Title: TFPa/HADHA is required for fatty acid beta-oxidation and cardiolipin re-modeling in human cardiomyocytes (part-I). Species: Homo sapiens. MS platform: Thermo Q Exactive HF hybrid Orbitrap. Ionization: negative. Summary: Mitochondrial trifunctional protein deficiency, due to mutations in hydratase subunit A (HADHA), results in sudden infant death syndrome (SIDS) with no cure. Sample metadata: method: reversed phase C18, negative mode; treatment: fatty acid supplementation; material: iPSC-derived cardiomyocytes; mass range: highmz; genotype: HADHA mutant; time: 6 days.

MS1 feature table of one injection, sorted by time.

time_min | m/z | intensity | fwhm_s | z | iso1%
8.15 | 1469.442 | 1.1e5 | 2 | 1 | 83
8.15 | 1391.897 | 1.0e5 | 2 | - | -
8.16 | 1563.896 | 9.2e4 | 1 | - | -
8.16 | 1217.131 | 9.2e4 | 3 | 1 | 105
8.17 | 1524.000 | 1.4e5 | 5 | 1 | 135
8.17 | 1449.364 | 8.9e4 | 2 | - | -
8.18 | 1459.945 | 1.4e5 | 4 | 2 | 130
8.19 | 1619.938 | 1.4e5 | 3 | 1 | 70
8.19 | 1595.978 | 1.1e5 | 3 | - | -
8.19 | 1613.922 | 1.1e5 | 5 | - | -
8.19 | 1488.925 | 9.7e4 | 1 | - | -
8.19 | 1564.898 | 7.1e4 | 3 | - | -
8.19 | 1569.884 | 5.4e4 | 2 | - | -
8.19 | 1455.982 | 3.3e4 | 2 | - | -
8.20 | 1567.922 | 1.1e5 | 3 | 1 | 84
8.21 | 1596.981 | 4.7e4 | 2 | - | -
8.21 | 1540.947 | 4.5e4 | 3 | - | -
8.21 | 1531.909 | 1.1e5 | 4 | - | -
8.21 | 1494.942 | 1.0e5 | 5 | - | -
8.21 | 1614.912 | 6.6e4 | 4 | - | -
8.21 | 1621.960 | 5.7e4 | 3 | - | -
8.21 | 1521.885 | 4.0e4 | 1 | - | -
8.22 | 1574.939 | 1.2e5 | 6 | - | -
8.22 | 1247.219 | 3.0e4 | 1 | - | -
8.22 | 1609.904 | 8.9e4 | 3 | 1 | 70
8.22 | 1635.954 | 8.7e4 | 2 | - | -
8.22 | 1629.933 | 7.6e4 | 4 | - | -
8.22 | 1250.212 | 3.1e4 | 1 | - | -
8.22 | 1666.933 | 3.1e4 | 1 | - | -
8.22 | 1586.861 | 2.8e4 | 3 | - | -
8.22 | 1481.448 | 4.4e4 | 2 | - | -
8.23 | 1718.922 | 2.4e4 | 4 | - | -
8.23 | 1480.942 | 6.5e4 | 2 | 1 | 46
8.23 | 1417.913 | 4.5e4 | 3 | - | -
8.23 | 1701.934 | 2.7e4 | 4 | 1 | 109
8.23 | 1520.960 | 1.2e5 | 8 | - | -
8.23 | 1431.935 | 1.1e5 | 5 | - | -
8.23 | 1480.446 | 7.6e4 | 3 | - | -
8.23 | 1612.882 | 7.3e4 | 6 | - | -
8.23 | 1589.909 | 4.9e4 | 2 | - | -
8.23 | 1651.914 | 4.4e4 | 3 | - | -
8.23 | 1561.963 | 3.6e4 | 3 | - | -
8.23 | 1736.952 | 3.6e4 | 4 | - | -
8.23 | 1694.904 | 3.4e4 | 2 | - | -
8.23 | 1217.134 | 2.9e4 | 2 | - | -
8.23 | 1731.920 | 2.7e4 | 1 | - | -
8.23 | 1664.950 | 2.6e4 | 6 | - | -
8.23 | 1596.887 | 2.2e4 | 1 | - | -
8.24 | 1493.452 | 8.8e4 | 3 | - | -
8.24 | 1656.949 | 4.7e4 | 3 | - | -
8.24 | 1591.923 | 3.7e4 | 2 | 1 | 87
8.24 | 1648.956 | 2.8e4 | 3 | - | -
8.24 | 1696.922 | 2.5e4 | 3 | - | -
8.24 | 1715.937 | 2.4e4 | 3 | - | -
8.24 | 1511.936 | 1.4e5 | 5 | 1 | 84
8.24 | 1639.923 | 8.5e4 | 6 | - | -
8.24 | 1562.121 | 6.9e4 | 11 | - | -
8.24 | 1346.920 | 6.6e4 | 4 | 1 | 47
8.24 | 1641.929 | 4.5e4 | 4 | - | -
8.25 | 1475.205 | 1.4e5 | 3 | - | -
8.25 | 1593.932 | 7.7e4 | 5 | - | -
8.25 | 1621.991 | 6.0e4 | 4 | 1 | 99
8.25 | 1675.940 | 4.7e4 | 5 | - | -
8.25 | 1559.124 | 4.1e4 | 5 | - | -
8.25 | 1677.938 | 4.0e4 | 5 | - | -
8.25 | 1482.954 | 3.1e4 | 2 | - | -
8.25 | 1632.910 | 3.0e4 | 3 | - | -
8.25 | 1473.759 | 1.4e5 | 4 | 1 | 93
8.25 | 1575.914 | 7.6e4 | 8 | - | -
8.25 | 1494.456 | 6.6e4 | 3 | 1 | 19
8.25 | 1602.945 | 4.8e4 | 5 | - | -
8.25 | 1218.135 | 3.3e4 | 3 | - | -
8.25 | 1536.952 | 4.1e4 | 4 | - | -
8.25 | 1496.740 | 4.0e4 | 2 | - | -
8.25 | 1585.942 | 2.8e4 | 2 | - | -
8.26 | 1646.955 | 1.2e5 | 5 | - | -
8.26 | 1721.927 | 3.8e4 | 3 | - | -
8.26 | 1566.952 | 3.6e4 | 5 | - | -
8.26 | 1662.943 | 9.6e4 | 5 | - | -
8.26 | 1637.928 | 9.1e4 | 7 | - | -
8.26 | 1541.945 | 4.2e4 | 6 | - | -
8.26 | 1616.923 | 4.1e4 | 4 | - | -
8.26 | 1727.958 | 3.4e4 | 4 | 1 | 99
8.26 | 1742.967 | 3.4e4 | 3 | - | -
8.26 | 1598.916 | 3.2e4 | 3 | - | -
8.26 | 1497.188 | 2.9e4 | 3 | - | -
8.26 | 1684.941 | 2.7e4 | 3 | - | -
8.26 | 1719.916 | 2.5e4 | 3 | - | -
8.26 | 1397.235 | 2.5e4 | 5 | - | -
8.26 | 1309.181 | 2.1e4 | 2 | 1 | 44
8.27 | 1590.923 | 4.9e4 | 3 | - | -
8.27 | 1630.914 | 4.3e4 | 5 | 1 | 137
8.27 | 1658.921 | 3.9e4 | 4 | - | -
8.27 | 1678.930 | 3.9e4 | 3 | 1 | 86
8.27 | 1681.947 | 3.4e4 | 4 | - | -
8.27 | 1623.999 | 3.2e4 | 2 | - | -
8.27 | 1582.946 | 1.5e5 | 5 | - | -
8.27 | 1653.953 | 1.3e5 | 4 | 1 | 105
8.27 | 1645.952 | 1.3e5 | 5 | - | -
8.27 | 1557.924 | 1.1e5 | 6 | - | -
